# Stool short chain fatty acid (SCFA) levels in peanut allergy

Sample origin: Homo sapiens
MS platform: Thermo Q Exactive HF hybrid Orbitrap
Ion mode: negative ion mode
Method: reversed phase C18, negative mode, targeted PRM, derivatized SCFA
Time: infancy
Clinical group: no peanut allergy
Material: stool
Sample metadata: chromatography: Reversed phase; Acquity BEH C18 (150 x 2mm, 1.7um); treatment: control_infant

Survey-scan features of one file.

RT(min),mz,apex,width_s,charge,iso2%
9.32,281.0031,5.2e3,1,-,-
9.32,328.8950,5.1e3,2,-,-
9.33,332.9953,1.6e4,3,-,-
9.33,334.9931,1.3e4,3,-,-
9.33,294.8856,8.5e3,11,-,-
9.33,248.9188,8.0e3,3,-,-
9.33,287.9060,7.5e3,10,-,-
9.33,187.9340,7.4e3,11,-,-
9.33,323.9098,7.3e3,2,-,-
9.33,482.8782,7.0e3,9,-,-
9.33,168.9196,5.2e3,10,-,-
9.33,282.1099,1.4e4,3,-,-
9.33,488.8296,1.3e4,11,-,-
9.33,350.0975,7.2e3,2,-,-
9.33,377.8445,6.8e3,7,-,-
9.33,154.9180,5.8e3,10,-,-
9.34,246.8864,2.0e4,13,-,-
9.34,369.8615,9.5e3,11,-,-
9.34,226.1106,9.5e3,11,-,-
9.34,199.8981,9.0e3,9,-,-
9.34,209.9190,7.6e3,9,-,-
9.34,243.0106,5.5e3,4,-,-
9.34,283.9473,5.5e3,9,-,-
9.34,218.9703,4.8e3,4,-,-
9.34,330.8997,1.7e4,14,-,-
9.34,241.8827,1.1e4,11,-,-
9.34,324.8827,8.5e3,11,-,-
9.34,232.9982,6.7e3,9,-,-
9.34,191.1074,5.6e3,11,-,-
9.34,301.9348,5.4e3,10,-,-
9.34,289.8907,5.1e3,9,-,-
9.35,345.9023,2.1e4,15,-,-
9.35,339.9116,9.6e3,4,-,-
9.35,429.8603,8.9e3,10,-,-
9.35,220.9128,5.6e3,3,-,-
9.35,273.1713,5.5e3,3,-,-
9.35,323.9009,6.7e3,10,-,-
9.35,249.9194,6.1e3,10,-,-
9.35,177.9517,5.7e3,4,-,-
9.35,435.8948,4.9e3,5,-,-
9.35,401.8839,4.7e3,2,-,-
9.35,205.8395,1.8e4,10,-,-
9.35,160.9348,1.2e4,11,-,-
9.35,261.8928,7.6e3,9,-,-
9.35,207.8777,5.9e3,9,-,-
9.35,316.8879,5.1e3,9,-,-
9.35,210.9289,5.0e3,7,-,-
9.35,342.8253,4.7e3,4,-,-
9.36,420.8420,2.6e4,13,-,-
9.36,174.9144,2.0e4,3,-,-
9.36,343.9066,2.0e4,13,-,-
9.36,235.8617,1.3e4,5,-,-
9.36,200.9329,6.6e3,11,-,-
9.36,327.8975,6.9e3,10,-,-
9.36,212.0199,6.0e3,9,-,-
9.36,298.8879,5.9e3,7,-,-
9.36,257.8195,5.3e3,7,-,-
9.36,277.9069,4.6e3,7,-,-
9.37,302.8996,1.8e4,13,-,-
9.37,320.1257,1.8e4,3,-,-
9.37,375.8443,6.4e3,10,-,-
9.37,280.9386,5.4e3,7,-,-
9.37,168.0020,4.7e3,3,-,-
9.37,266.9243,1.2e4,11,-,-
9.37,250.8877,8.7e3,11,-,-
9.37,415.8675,5.1e3,4,-,-
9.38,217.8655,2.4e4,11,-,-
9.38,301.9187,2.2e4,11,-,-
9.38,217.9281,2.1e4,3,-,-
9.38,215.9301,2.0e4,3,-,-
9.38,274.9607,6.0e3,9,-,-
9.38,209.9211,5.0e3,3,-,-
9.38,272.9547,4.8e3,2,-,-
9.38,277.9146,1.2e4,11,-,-
9.38,320.8914,1.2e4,11,-,-
9.38,165.8938,1.1e4,11,-,-
9.38,463.8967,8.0e3,10,-,-
9.38,234.1582,5.9e3,9,-,-
9.38,208.0614,1.1e4,12,-,-
9.38,273.9238,9.8e3,7,-,-
9.38,339.9115,8.0e3,2,-,-
9.38,187.8732,6.1e3,8,-,-
9.38,230.9000,5.2e3,7,-,-
9.38,364.8787,5.1e3,3,-,-
9.38,169.0864,5.0e3,8,-,-
9.39,182.9212,1.3e4,7,-,-
9.39,399.9205,1.2e4,12,-,-
9.39,369.9061,1.1e4,12,-,-
9.39,245.2295,8.4e3,6,-,-
9.39,209.8337,7.0e3,9,-,-
9.39,467.0555,6.9e3,3,-,-
9.39,392.8704,6.6e3,9,-,-
9.39,265.9110,6.0e3,10,-,-
9.40,332.0775,2.1e4,3,-,-
9.40,476.0030,1.1e4,3,-,-
9.40,415.1130,7.8e3,2,-,-
9.40,152.0345,7.6e3,11,-,-
9.40,413.0047,6.3e3,3,-,-
9.40,402.1679,5.9e3,2,-,-
9.40,466.9532,5.8e3,2,-,-
9.40,389.8924,5.6e3,9,-,-
9.40,395.0729,5.6e3,2,-,-
9.40,435.0445,5.3e3,2,-,-
9.41,293.8854,1.3e4,12,-,-
9.41,428.9792,7.6e3,3,-,-
9.41,312.9359,6.8e3,10,-,-
9.41,354.9579,6.5e3,10,-,-
9.41,475.8606,5.7e3,10,-,-
9.41,256.9375,5.6e3,8,-,-
9.41,411.0067,5.1e3,3,-,-
9.41,327.1808,5.0e3,7,-,-
9.41,222.8859,4.7e3,5,-,-
9.41,497.1438,9.3e3,2,-,-
9.41,263.8898,6.0e3,8,-,-
9.41,219.9312,5.9e3,8,-,-
9.42,398.8873,8.1e3,11,-,-
9.42,461.0387,6.1e3,2,-,-
9.42,168.9233,5.7e3,8,-,-
9.42,187.9414,1.4e4,12,-,-
9.42,235.9908,1.3e4,7,-,-
9.42,234.9344,6.8e3,9,-,-
9.42,228.9604,6.7e3,5,-,-
9.42,420.8604,5.0e3,2,-,-
9.43,174.9967,2.0e4,5,-,-
9.43,181.0160,1.0e4,7,-,-
9.43,182.8996,8.7e3,11,-,-
9.43,430.8621,7.6e3,11,-,-
9.43,309.8705,5.9e3,10,-,-
9.43,207.9759,5.9e3,9,-,-
9.43,317.8926,5.4e3,3,-,-
9.43,355.8559,4.8e3,5,-,-
9.43,207.8366,1.9e4,10,-,-
9.43,229.8744,9.0e3,11,-,-
9.44,382.8621,5.7e3,3,-,-
9.44,170.8703,5.7e3,2,-,-
9.44,327.9745,1.1e4,11,-,-
9.44,182.9213,9.8e3,4,-,-
9.44,388.8920,8.9e3,11,-,-
9.44,239.0153,5.0e3,3,-,-
9.44,492.8065,4.7e3,3,-,-
9.44,490.0976,2.2e4,2,-,-
9.44,322.8873,1.9e4,13,-,-
9.44,247.9239,1.8e4,11,-,-
9.44,171.9465,5.7e3,3,-,-
9.44,218.9703,5.3e3,3,-,-
9.44,377.2737,5.2e3,3,-,-
9.44,207.9186,5.1e3,3,-,-
9.44,360.9750,4.6e3,5,-,-
9.45,300.0995,2.9e4,3,-,-
9.45,361.8729,1.9e4,14,-,-
9.45,495.0893,1.4e4,3,-,-
9.45,246.9653,9.8e3,11,-,-
9.45,318.8754,7.5e3,11,-,-
9.45,352.8727,6.9e3,10,-,-
9.45,323.9098,6.7e3,8,-,-
9.45,201.9059,6.0e3,7,-,-
9.45,187.1336,5.9e3,6,-,-
9.45,392.8471,5.6e3,5,-,-
9.45,444.8919,5.1e3,6,-,-
9.45,343.8942,4.7e3,3,-,-
9.45,309.8570,1.1e4,11,-,-
9.45,463.0785,7.9e3,3,-,-
9.45,244.9398,6.0e3,10,-,-
9.45,183.9127,5.5e3,5,-,-
9.46,261.8513,1.6e4,11,-,-
9.46,415.1382,8.1e3,2,-,-
9.46,272.9446,5.4e3,10,-,-
9.46,215.0098,2.0e4,1,-,-
9.46,290.9496,5.6e3,8,-,-
9.47,374.9072,2.7e4,85,-,-
9.47,187.0971,1.6e4,12,-,-
9.47,307.8910,1.3e4,12,-,-
9.47,221.9028,8.8e3,11,-,-
9.47,210.9370,7.1e3,9,-,-
9.47,185.0815,5.9e3,10,-,-
9.47,312.1726,5.4e3,6,-,-
9.47,363.8765,5.2e3,3,-,-
9.47,207.9843,5.1e3,6,-,-
9.47,159.9786,1.2e4,12,-,-
9.47,337.0174,8.5e3,2,-,-
9.47,437.2765,8.0e3,3,-,-
9.47,180.8127,6.5e3,2,-,-
9.47,433.8374,4.9e3,8,-,-
9.48,253.9553,2.3e4,12,-,-
9.48,436.8779,1.4e4,12,-,-
9.48,286.9086,1.2e4,12,-,-
9.48,414.8906,9.6e3,6,-,-
9.48,227.1291,8.6e3,3,-,-
9.48,201.9321,8.1e3,10,-,-
9.49,343.8677,1.7e4,11,-,-
9.49,308.9167,1.6e4,13,-,-
9.49,199.8994,9.5e3,5,-,-
9.49,174.9965,2.3e4,7,-,-
9.50,333.1059,2.3e4,1,-,-
9.50,413.8900,1.5e4,13,-,-
9.51,196.1168,2.8e4,4,-,-
9.51,382.0507,2.5e4,4,-,-
9.52,337.1004,2.9e4,4,-,-
9.52,331.0200,2.8e4,5,-,-
9.52,286.1259,2.6e4,4,-,-
9.52,442.0047,2.3e4,5,-,-
9.52,196.9468,2.2e4,5,-,-
9.52,223.1280,2.2e4,4,-,-
9.53,152.0458,2.7e4,5,-,-
9.53,340.0093,1.9e4,5,-,-
9.57,225.1495,1.4e4,3,-,-
9.57,235.9899,1.3e4,1,-,-
9.57,166.9259,8.3e3,2,-,-
9.57,172.9820,7.2e3,5,-,-
9.57,379.2344,9.7e3,2,-,-
9.57,243.1480,6.4e3,3,-,-
9.57,190.8880,5.2e3,5,-,-
9.58,266.1311,1.1e4,3,-,-
9.58,181.0501,8.3e3,2,-,-
9.58,181.0171,6.1e3,3,-,-
9.58,182.9211,9.0e3,2,-,-
9.58,339.9105,7.7e3,1,-,-
9.58,159.1020,6.2e3,56,-,-
9.58,183.9127,6.1e3,13,-,-
9.58,187.9340,5.9e3,3,-,-
9.58,290.9496,5.3e3,4,-,-
9.59,178.8149,1.5e4,7,-,-
9.59,283.9473,6.7e3,18,-,-
9.59,389.8925,6.5e3,1,-,-
9.59,456.8797,4.9e3,3,-,-
9.59,360.9748,4.8e3,6,-,-
9.60,190.9468,1.5e4,24,-,-
9.60,210.9369,7.5e3,33,-,-
9.60,283.1347,6.0e3,3,-,-
9.60,356.9245,6.0e3,2,-,-
9.60,227.1289,1.1e4,5,-,-
9.60,415.8673,7.0e3,18,-,-
9.60,339.9110,7.1e3,5,-,-
9.60,189.0529,5.3e3,18,-,-
9.60,272.9546,5.1e3,23,-,-
9.61,323.9387,4.9e3,9,-,-
9.61,207.9759,4.9e3,35,-,-
9.61,168.9233,4.7e3,2,-,-
9.61,308.1568,1.1e4,8,-,-
9.61,166.9073,6.7e3,6,-,-
9.61,168.9197,4.9e3,15,-,-
9.62,307.8565,1.2e4,6,-,-
9.62,382.8621,5.4e3,14,-,-
9.62,207.9837,4.9e3,5,-,-
9.62,386.8631,4.6e3,1,-,-
9.62,318.0624,8.3e3,5,-,-
9.62,489.8306,6.1e3,6,-,-
9.62,210.9298,5.5e3,3,-,-
9.63,162.8928,5.5e3,35,-,-
9.63,311.8524,5.1e3,5,-,-
9.63,365.8899,6.8e3,3,-,-
9.64,215.0097,2.0e4,2,-,-
9.64,171.9802,1.3e4,3,-,-
9.64,191.9304,6.9e3,20,-,-
9.64,174.9142,2.1e4,14,-,-
9.64,235.8617,1.4e4,11,-,-
9.64,199.8987,8.7e3,6,-,-
9.64,214.8920,7.2e3,32,-,-
9.64,321.9431,6.3e3,61,-,-
9.64,209.9212,5.4e3,10,-,-
9.64,359.0753,5.0e3,2,-,-
9.64,249.9052,4.9e3,4,-,-
9.64,248.8913,4.8e3,6,-,-
9.64,336.1572,4.8e3,2,-,-
9.65,180.9294,1.0e4,10,-,-
9.65,416.8475,6.1e3,29,-,-
9.65,322.9048,5.8e3,5,-,-
9.65,275.9065,5.7e3,18,-,-
9.65,187.8732,5.1e3,14,-,-
9.65,166.0139,4.8e3,4,-,-
9.65,207.8780,5.8e3,10,-,-
9.65,423.8436,5.4e3,2,-,-
9.65,316.8751,5.3e3,12,-,-
9.66,339.9121,9.6e3,4,-,-
9.66,239.1902,6.7e3,3,-,-
9.66,247.9627,6.0e3,56,-,-
9.66,157.9306,5.0e3,5,-,-
9.67,181.0164,7.6e3,3,-,-
9.67,363.1034,6.6e3,3,-,-
9.67,164.8967,4.8e3,2,-,-
9.67,284.9324,5.3e3,18,-,-
9.68,259.0686,5.4e3,3,-,-
9.69,154.9180,5.6e3,30,-,-
9.69,381.0887,9.1e3,3,-,-
9.70,339.9099,6.9e3,8,-,-
9.70,453.9272,5.8e3,6,-,-
9.70,184.8956,5.1e3,7,-,-
9.70,476.1099,2.1e4,2,-,-
9.70,220.9128,4.8e3,3,-,-
9.70,421.8428,4.7e3,5,-,-
9.71,478.1070,5.6e3,2,-,-
9.71,156.8946,5.1e3,9,-,-
9.71,315.0741,2.3e4,3,1,-
9.72,199.0021,4.9e3,5,-,-
9.72,378.0698,4.7e3,2,-,-
9.72,169.0500,5.0e3,7,-,-
9.72,300.9198,5.0e3,7,-,-
9.73,489.8719,6.3e3,56,-,-
9.74,435.8948,6.0e3,16,-,-
9.74,271.9023,5.8e3,33,-,-
9.74,340.2038,4.8e3,5,-,-
9.74,174.9969,2.0e4,5,-,-
9.74,235.9910,1.4e4,5,-,-
9.74,181.0161,9.4e3,6,-,-
9.74,431.2294,8.5e3,2,-,-
9.74,479.1331,6.0e3,2,-,-
9.74,243.0112,5.2e3,6,-,-
9.74,207.9844,4.7e3,21,-,-
9.74,363.8764,4.6e3,5,-,-
9.75,226.9007,5.7e3,10,-,-
9.75,255.0374,1.0e4,3,-,-
9.75,219.8625,5.7e3,10,-,-
9.75,249.9051,5.2e3,8,-,-
9.75,211.0974,5.1e3,29,-,-
9.76,174.9145,2.0e4,4,-,-
9.76,235.8624,1.3e4,6,-,-
9.76,392.8471,4.7e3,3,-,-
9.76,380.9234,4.7e3,15,-,-
9.76,366.9313,6.3e3,73,-,-
9.76,160.8413,5.3e3,23,-,-
9.77,345.0958,5.5e3,3,-,-
9.77,207.9185,5.1e3,3,-,-
9.77,420.8603,5.1e3,16,-,-
9.78,322.9047,5.2e3,11,-,-
9.78,257.8194,4.8e3,4,-,-
9.78,212.0199,5.6e3,24,-,-
9.79,285.0481,9.7e3,2,-,-
9.79,157.0863,5.1e3,40,-,-
9.80,354.8963,4.6e3,5,-,-
9.80,339.9121,7.4e3,9,-,-
9.80,248.8873,6.5e3,50,-,-
9.81,199.9360,5.7e3,19,-,-
9.81,256.9210,5.0e3,10,-,-
9.81,492.8066,5.1e3,8,-,-
9.81,453.2867,5.1e3,2,-,-
9.82,299.1493,6.8e3,30,-,-
9.82,234.9765,4.7e3,3,-,-
9.82,168.0020,6.3e3,16,-,-
9.82,168.9233,5.2e3,10,-,-
9.83,235.9905,1.2e4,6,-,-
9.83,181.0157,8.9e3,6,-,-
9.83,327.1641,6.1e3,15,-,-
9.83,360.9749,5.1e3,10,-,-
9.83,174.9966,1.9e4,6,-,-
9.84,278.9714,5.0e3,6,-,-
9.84,277.9069,4.9e3,2,-,-
9.85,433.8374,5.1e3,14,-,-
9.86,365.8899,7.3e3,3,-,-
9.86,199.8983,9.7e3,11,-,-
9.86,275.1154,6.3e3,3,-,-
9.86,199.0021,4.9e3,10,-,-
9.87,366.9796,2.1e4,3,-,-
9.87,210.9298,5.8e3,3,-,-
9.87,222.9836,5.5e3,36,-,-
9.87,290.9496,5.1e3,28,-,-
9.87,410.8132,5.0e3,14,-,-
9.87,342.8255,4.8e3,1,-,-
9.87,365.1410,1.8e4,26,-,-
9.87,271.0862,9.2e3,4,-,-
9.87,321.1209,7.3e3,2,-,-
9.87,295.8822,5.7e3,44,-,-
9.88,338.0766,2.2e4,3,-,-
9.88,174.9142,1.9e4,4,-,-
9.88,235.8613,1.3e4,4,-,-
9.88,384.0821,1.0e4,3,-,-
9.88,339.9116,7.2e3,4,-,-
9.88,352.8727,5.8e3,20,-,-
9.88,411.0343,5.0e3,2,-,-
9.88,218.9702,4.9e3,13,-,-
9.88,345.8648,4.7e3,18,-,-
9.88,368.9776,1.5e4,4,-,-
9.89,272.0959,9.2e3,3,-,-
9.89,363.8894,5.0e3,14,-,-
9.89,327.8599,4.7e3,6,-,-
9.89,274.9607,5.7e3,43,-,-
9.89,239.0150,5.3e3,19,-,-
9.89,220.9128,4.8e3,18,-,-
9.89,365.9028,4.6e3,6,-,-
9.90,489.8303,6.0e3,15,-,-
9.90,316.8878,5.0e3,29,-,-
9.90,355.8621,5.0e3,10,-,-
9.90,176.8836,4.8e3,12,-,-
9.91,226.9007,5.3e3,2,-,-
9.91,174.9969,1.9e4,5,-,-
9.91,235.9908,1.3e4,5,-,-
9.91,181.0162,8.8e3,5,-,-
9.91,327.8974,6.6e3,42,-,-
9.91,164.8969,4.8e3,8,-,-
9.91,295.9057,4.6e3,4,-,-
9.92,431.2296,8.0e3,3,-,-
9.92,366.8880,6.7e3,19,-,-
9.93,174.9135,1.6e4,1,-,-
9.93,226.0292,2.4e4,3,-,-
9.93,339.9117,7.9e3,4,-,-
9.94,162.8384,5.0e3,4,-,-
9.94,234.1582,5.2e3,23,-,-
9.94,322.9204,5.1e3,1,-,-
9.95,174.9144,2.0e4,5,-,-
9.95,180.9296,9.6e3,8,-,-
9.95,241.1447,5.7e3,6,-,-
